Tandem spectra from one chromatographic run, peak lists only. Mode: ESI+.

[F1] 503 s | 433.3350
{"mass_to_charge": [223.1374, 401.3130, 400.3469, 373.2946, 205.1110, 415.3431, 206.1225, 414.3359, 372.3010, 163.1109],
 "abundance": [100.0, 61.7, 20.9, 15.6, 15.2, 13.9, 12.7, 8.8, 6.2, 2.2]}

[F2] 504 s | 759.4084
{"mass_to_charge": [401.2082, 701.3574, 245.0933, 402.2114, 241.0624, 702.3605, 371.1970, 301.1562],
 "abundance": [100.0, 31.9, 11.7, 9.8, 6.6, 6.5, 5.6, 3.4]}

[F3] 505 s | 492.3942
{"mass_to_charge": [164.1234, 192.1182, 340.0710, 268.2320, 114.0730, 367.8011, 293.6916, 248.0657, 106.0152, 340.3240],
 "abundance": [100.0, 62.5, 32.0, 30.8, 30.3, 29.9, 27.0, 26.9, 26.7, 26.6]}

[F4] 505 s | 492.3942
{"mass_to_charge": [464.6580, 483.7616, 447.3420, 474.5428, 475.3920, 434.2407, 433.4545, 473.3830, 409.3518, 192.1430],
 "abundance": [100.0, 72.8, 70.3, 67.6, 55.1, 32.2, 27.7, 21.7, 21.5, 19.1]}

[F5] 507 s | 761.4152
{"mass_to_charge": [402.2118, 401.2084, 403.2154, 245.0934, 702.3582, 241.0626, 694.3175, 693.3165, 695.3223, 703.3639],
 "abundance": [100.0, 79.9, 30.0, 22.8, 15.5, 14.6, 14.1, 13.0, 11.8, 10.1]}

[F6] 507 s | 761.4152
{"mass_to_charge": [702.4149, 703.3354, 701.6720],
 "abundance": [100.0, 28.3, 17.0]}

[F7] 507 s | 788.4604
{"mass_to_charge": [401.2082, 245.0933, 701.3566, 241.0621, 695.3146, 371.2033, 301.1544, 557.1805],
 "abundance": [100.0, 14.1, 10.6, 8.0, 4.1, 3.2, 2.8, 2.5]}

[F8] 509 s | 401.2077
{"mass_to_charge": [245.0512, 189.0072, 241.0476, 345.0942, 301.1017],
 "abundance": [100.0, 30.6, 5.8, 5.0, 4.6]}

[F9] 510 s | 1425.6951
{"mass_to_charge": [724.3734, 723.3707, 725.3707],
 "abundance": [100.0, 60.6, 59.1]}

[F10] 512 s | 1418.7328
{"mass_to_charge": [1418.7301, 718.5785, 1213.2404, 981.1860, 1069.4983, 801.3400, 1367.8486, 1358.8472, 963.5471, 1062.7126],
 "abundance": [100.0, 60.9, 47.9, 45.9, 36.9, 31.7, 22.3, 19.6, 18.5, 18.4]}

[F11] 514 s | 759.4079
{"mass_to_charge": [401.2080, 245.0935, 701.3568, 241.0619, 371.1958, 189.0295, 301.1551, 345.1476, 459.2093],
 "abundance": [100.0, 21.2, 13.2, 9.9, 4.6, 4.4, 3.5, 2.3, 2.3]}

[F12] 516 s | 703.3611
{"mass_to_charge": [402.2118, 401.2086, 403.2145, 245.0937, 246.0969, 241.0624, 189.0311, 242.0658, 190.0344, 247.0988],
 "abundance": [100.0, 66.3, 47.2, 46.4, 27.3, 26.6, 22.8, 14.8, 7.2, 6.7]}

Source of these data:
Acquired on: LTQ Velos ETD
Sample: run type: pooled QC; method: lipidomics LC-MS/MS positive mode
Study: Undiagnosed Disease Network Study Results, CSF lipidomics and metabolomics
